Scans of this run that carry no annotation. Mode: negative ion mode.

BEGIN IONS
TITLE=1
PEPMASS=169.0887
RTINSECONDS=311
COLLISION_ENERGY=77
57.0706 21
64.9371 19
72.0093 43
152.0627 100
169.0888 31
END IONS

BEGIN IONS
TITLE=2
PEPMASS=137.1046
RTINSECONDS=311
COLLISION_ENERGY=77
46.0016 1
90.0958 1
137.1047 100
END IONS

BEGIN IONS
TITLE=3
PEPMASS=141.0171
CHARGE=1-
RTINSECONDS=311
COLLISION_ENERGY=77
40.1643 1
41.8412 1
44.8212 1
49.6710 1
53.9691 1
59.0139 100
81.0601 1
END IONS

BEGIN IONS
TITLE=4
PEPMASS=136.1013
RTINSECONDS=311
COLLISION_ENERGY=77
42.7386 2
55.5978 2
62.0210 2
70.2586 2
79.8426 2
136.1012 100
END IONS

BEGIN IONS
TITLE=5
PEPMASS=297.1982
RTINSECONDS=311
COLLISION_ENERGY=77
75.0236 5
122.0594 5
137.1046 100
297.1978 5
END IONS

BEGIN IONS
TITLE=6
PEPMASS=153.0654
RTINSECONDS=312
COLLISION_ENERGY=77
43.6570 84
45.9666 100
58.8143 94
60.7161 89
63.2908 83
83.0359 87
87.2211 86
88.6286 91
95.1399 86
END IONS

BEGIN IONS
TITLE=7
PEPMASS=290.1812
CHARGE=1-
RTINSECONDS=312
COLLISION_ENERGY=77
51.5713 10
86.3675 12
94.6789 12
96.0201 11
99.6262 10
130.0875 100
137.1046 97
145.4116 11
END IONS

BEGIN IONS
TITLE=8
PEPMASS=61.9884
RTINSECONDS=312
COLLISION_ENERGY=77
45.9935 7
61.9885 100
END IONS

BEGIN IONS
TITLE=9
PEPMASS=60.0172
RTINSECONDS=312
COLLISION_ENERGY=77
60.0173 100
END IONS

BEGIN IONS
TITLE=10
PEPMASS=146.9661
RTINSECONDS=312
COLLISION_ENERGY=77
45.9935 5
61.9885 100
END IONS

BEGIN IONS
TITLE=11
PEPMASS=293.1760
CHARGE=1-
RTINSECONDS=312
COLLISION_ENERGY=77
71.0140 6
192.1161 4
220.1469 64
220.1715 5
221.1549 100
236.1055 65
293.1784 5
END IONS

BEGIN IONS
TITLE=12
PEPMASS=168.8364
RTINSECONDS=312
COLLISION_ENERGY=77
132.9705 8
149.8727 10
152.0622 15
168.8367 100
END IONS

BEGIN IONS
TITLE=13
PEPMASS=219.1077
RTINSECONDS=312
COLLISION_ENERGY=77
59.0141 7
59.0698 3
66.8994 2
137.1048 100
179.1157 3
208.8348 2
END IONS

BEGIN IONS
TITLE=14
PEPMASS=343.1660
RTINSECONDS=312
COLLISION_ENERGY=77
80.6336 40
122.2802 41
130.0884 62
137.1045 100
153.2587 38
340.8173 39
END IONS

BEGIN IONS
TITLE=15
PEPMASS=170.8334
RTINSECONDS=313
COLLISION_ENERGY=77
61.0674 8
102.3683 9
114.8364 8
154.0693 20
170.8338 100
END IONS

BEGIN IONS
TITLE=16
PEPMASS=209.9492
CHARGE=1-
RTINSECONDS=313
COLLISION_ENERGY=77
61.9885 100
74.0762 3
140.8252 3
209.9492 15
END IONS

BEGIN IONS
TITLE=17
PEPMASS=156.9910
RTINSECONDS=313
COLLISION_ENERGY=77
48.1776 11
51.5206 10
59.0140 100
61.5362 9
70.5538 9
77.3522 10
112.9222 12
END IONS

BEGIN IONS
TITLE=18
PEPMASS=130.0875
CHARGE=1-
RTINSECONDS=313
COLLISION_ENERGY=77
84.0821 1
130.0876 100
END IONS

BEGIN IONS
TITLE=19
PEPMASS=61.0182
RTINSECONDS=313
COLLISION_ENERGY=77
59.9968 1
61.0182 100
END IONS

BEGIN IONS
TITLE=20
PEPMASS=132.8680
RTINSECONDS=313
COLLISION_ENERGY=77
44.0711 2
89.3288 2
101.4581 2
104.5920 2
125.3794 2
128.9080 2
132.8681 100
END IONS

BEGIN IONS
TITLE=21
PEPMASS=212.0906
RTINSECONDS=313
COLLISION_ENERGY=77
58.0486 5
61.9885 26
130.0875 100
END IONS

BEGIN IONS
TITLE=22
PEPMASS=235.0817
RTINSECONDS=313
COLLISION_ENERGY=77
59.0141 35
137.1050 100
187.0392 6
END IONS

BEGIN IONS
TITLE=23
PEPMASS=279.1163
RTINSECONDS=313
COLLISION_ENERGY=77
58.7649 11
60.0498 11
89.3235 11
108.6462 11
137.1048 100
207.6617 11
END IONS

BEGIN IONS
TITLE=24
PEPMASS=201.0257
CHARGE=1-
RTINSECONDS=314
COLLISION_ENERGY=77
59.0139 100
61.9884 3
126.9662 2
157.0360 5
201.0265 6
END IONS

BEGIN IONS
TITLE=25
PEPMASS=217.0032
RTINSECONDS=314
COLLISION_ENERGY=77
59.0139 100
59.9413 5
74.9000 4
174.9932 28
217.0039 6
END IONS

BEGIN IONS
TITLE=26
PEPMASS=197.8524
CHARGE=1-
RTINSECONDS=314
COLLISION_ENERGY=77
45.9936 5
51.9217 4
61.9884 100
75.9672 4
124.8853 3
130.0860 4
END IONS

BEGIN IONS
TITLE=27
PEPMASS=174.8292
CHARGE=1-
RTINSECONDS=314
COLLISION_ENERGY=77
60.0085 18
67.1939 19
94.1238 26
174.8289 100
END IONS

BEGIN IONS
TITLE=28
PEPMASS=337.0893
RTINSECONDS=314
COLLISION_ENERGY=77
52.3477 74
77.0889 100
81.6514 84
94.3646 79
95.1494 78
113.5783 83
151.7263 80
205.6995 93
END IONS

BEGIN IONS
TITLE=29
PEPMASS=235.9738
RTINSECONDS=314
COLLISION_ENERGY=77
59.0139 100
68.9733 11
133.0629 13
177.0924 20
192.1161 20
END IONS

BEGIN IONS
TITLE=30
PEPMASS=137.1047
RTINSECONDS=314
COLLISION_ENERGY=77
90.0957 1
137.1048 100
END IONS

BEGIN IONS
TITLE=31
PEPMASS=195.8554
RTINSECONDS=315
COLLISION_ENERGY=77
45.9936 5
47.9019 3
53.8988 4
61.9885 100
END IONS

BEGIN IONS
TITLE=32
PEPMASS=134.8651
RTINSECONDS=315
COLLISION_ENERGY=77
92.0254 3
134.8657 100
END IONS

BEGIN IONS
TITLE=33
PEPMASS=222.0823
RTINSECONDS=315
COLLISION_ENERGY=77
61.9885 100
94.9374 6
123.9023 50
139.1009 6
159.1928 6
END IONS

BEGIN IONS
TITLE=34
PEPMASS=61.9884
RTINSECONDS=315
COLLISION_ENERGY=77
45.9935 6
61.9885 100
END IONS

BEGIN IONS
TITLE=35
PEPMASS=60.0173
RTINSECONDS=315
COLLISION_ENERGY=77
60.0173 100
END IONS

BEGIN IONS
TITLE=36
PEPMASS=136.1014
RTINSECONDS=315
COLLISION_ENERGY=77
40.2841 1
41.9171 1
42.9446 1
70.2876 1
91.6079 1
136.1012 100
END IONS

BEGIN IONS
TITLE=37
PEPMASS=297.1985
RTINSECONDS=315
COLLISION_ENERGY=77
66.0724 4
99.8668 5
137.1048 100
END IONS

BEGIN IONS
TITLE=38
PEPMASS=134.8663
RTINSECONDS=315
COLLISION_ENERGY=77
87.0506 2
134.8656 100
END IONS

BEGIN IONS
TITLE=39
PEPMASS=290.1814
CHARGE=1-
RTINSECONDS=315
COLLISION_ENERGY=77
57.7625 11
57.9918 11
97.6564 12
125.3403 14
130.0875 100
137.1046 90
246.4275 12
END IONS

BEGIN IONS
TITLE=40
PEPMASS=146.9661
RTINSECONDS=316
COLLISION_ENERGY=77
45.9935 4
61.9885 100
END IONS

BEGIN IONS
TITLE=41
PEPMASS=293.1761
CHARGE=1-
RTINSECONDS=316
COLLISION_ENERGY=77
71.0140 5
181.8775 3
192.1165 10
193.1608 5
220.1472 54
221.1550 100
236.1057 55
236.1338 4
END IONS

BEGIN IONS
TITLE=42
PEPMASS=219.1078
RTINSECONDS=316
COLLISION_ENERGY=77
52.9942 2
59.0140 7
92.8817 2
95.0741 3
135.8526 2
137.1046 100
END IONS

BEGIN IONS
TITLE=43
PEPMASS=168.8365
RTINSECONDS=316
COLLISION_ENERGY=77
121.9162 12
152.0618 21
168.8364 100
END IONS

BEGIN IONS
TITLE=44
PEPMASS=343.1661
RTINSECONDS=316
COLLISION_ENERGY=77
50.6299 85
54.3635 90
78.8029 91
103.4169 85
126.7309 100
END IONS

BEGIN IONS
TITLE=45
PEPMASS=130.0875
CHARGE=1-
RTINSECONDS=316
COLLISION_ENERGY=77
84.0821 1
130.0876 100
END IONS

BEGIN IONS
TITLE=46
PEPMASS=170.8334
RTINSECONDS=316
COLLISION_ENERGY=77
154.0696 9
170.8336 100
END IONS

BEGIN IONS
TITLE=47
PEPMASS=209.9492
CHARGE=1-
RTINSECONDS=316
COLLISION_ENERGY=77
50.9269 3
61.9884 100
137.8837 3
209.9490 15
END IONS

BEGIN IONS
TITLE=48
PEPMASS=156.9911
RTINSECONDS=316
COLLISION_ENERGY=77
43.5288 9
43.6415 10
51.9917 7
59.0139 100
64.2166 7
132.2098 8
END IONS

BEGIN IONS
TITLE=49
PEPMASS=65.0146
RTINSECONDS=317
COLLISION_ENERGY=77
47.4931 4
65.0147 100
END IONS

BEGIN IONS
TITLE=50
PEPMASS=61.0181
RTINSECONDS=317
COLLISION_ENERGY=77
61.0182 100
END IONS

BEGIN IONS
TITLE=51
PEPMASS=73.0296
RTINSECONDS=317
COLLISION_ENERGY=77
51.1954 4
73.0296 100
END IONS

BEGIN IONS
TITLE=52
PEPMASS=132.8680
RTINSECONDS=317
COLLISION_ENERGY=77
62.4181 2
65.5228 2
110.5318 2
132.8681 100
END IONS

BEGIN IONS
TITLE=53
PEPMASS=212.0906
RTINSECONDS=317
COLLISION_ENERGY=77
61.9886 31
119.0010 5
130.0876 100
187.0663 5
END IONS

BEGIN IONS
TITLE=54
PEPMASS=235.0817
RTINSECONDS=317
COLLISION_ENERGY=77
53.2810 8
59.0140 35
65.4443 9
69.1235 8
76.3136 9
76.4287 8
80.5565 9
129.3485 7
132.7235 9
137.1045 100
149.6598 9
END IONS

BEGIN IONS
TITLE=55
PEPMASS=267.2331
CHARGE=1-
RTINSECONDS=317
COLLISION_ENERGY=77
59.0138 16
267.2332 100
END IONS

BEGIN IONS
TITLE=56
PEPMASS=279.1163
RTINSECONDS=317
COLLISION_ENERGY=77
59.0140 22
137.1051 100
237.1044 18
279.1187 20
END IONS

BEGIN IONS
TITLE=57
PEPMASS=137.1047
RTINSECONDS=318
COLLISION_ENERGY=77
90.0959 1
137.1048 100
END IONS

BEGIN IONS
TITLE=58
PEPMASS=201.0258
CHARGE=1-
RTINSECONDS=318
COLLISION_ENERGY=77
59.0139 100
61.0797 1
61.9885 3
157.0364 6
201.0262 5
END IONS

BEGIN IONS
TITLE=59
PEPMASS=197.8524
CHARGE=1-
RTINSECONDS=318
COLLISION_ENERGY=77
45.9936 4
53.9034 3
61.9885 100
64.0638 3
168.8146 3
END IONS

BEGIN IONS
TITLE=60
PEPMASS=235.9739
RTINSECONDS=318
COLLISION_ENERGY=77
59.0139 100
117.4565 9
155.5880 10
178.8790 9
END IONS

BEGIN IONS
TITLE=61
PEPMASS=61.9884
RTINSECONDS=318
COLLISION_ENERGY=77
45.9935 7
61.9885 100
END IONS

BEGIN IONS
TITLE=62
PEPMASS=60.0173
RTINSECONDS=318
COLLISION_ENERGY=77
60.0173 100
END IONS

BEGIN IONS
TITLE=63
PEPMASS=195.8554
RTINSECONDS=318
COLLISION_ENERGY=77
46.9180 3
61.9885 100
171.1984 3
195.8548 4
END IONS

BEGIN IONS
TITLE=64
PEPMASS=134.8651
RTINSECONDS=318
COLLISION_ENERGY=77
102.0072 2
134.8656 100
END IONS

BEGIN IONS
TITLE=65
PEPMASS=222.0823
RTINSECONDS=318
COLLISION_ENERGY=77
61.9885 100
99.9421 8
123.9024 70
END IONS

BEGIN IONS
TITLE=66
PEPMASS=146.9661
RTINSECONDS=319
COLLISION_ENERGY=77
45.9935 3
61.9885 100
146.9667 1
END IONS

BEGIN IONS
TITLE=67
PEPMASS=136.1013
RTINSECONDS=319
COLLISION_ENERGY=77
73.9257 3
130.9867 3
136.1012 100
END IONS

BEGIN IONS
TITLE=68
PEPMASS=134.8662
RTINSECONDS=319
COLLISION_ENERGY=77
51.9463 2
99.9256 2
107.0332 2
134.8656 100
END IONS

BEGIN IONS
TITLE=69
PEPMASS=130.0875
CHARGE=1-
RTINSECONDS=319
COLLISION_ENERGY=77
84.0820 1
130.0876 100
END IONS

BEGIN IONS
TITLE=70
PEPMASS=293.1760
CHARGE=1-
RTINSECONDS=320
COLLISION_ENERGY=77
71.0139 9
192.1154 7
193.1606 6
220.1471 55
221.1549 100
236.1055 52
248.1928 4
END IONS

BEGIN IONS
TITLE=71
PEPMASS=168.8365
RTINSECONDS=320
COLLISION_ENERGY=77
42.9308 7
56.6353 7
56.6971 8
58.4810 8
60.1907 9
63.8745 7
162.3589 7
168.8366 100
END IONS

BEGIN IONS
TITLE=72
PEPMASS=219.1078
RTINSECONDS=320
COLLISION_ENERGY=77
59.0140 5
61.0731 4
71.0628 4
82.9205 4
137.1047 100
END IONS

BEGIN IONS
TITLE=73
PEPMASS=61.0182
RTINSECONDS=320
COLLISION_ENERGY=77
61.0182 100
END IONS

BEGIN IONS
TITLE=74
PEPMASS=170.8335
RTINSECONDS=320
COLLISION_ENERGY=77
56.4765 5
66.4967 4
75.9226 4
75.9613 4
170.8337 100
END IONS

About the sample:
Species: Escherichia coli
Mass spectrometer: Thermo Orbitrap Exploris 240
This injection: dose: 4x MIC; time: 0 h; strain: clinical isolate; material: bacterial cell pellet
Project: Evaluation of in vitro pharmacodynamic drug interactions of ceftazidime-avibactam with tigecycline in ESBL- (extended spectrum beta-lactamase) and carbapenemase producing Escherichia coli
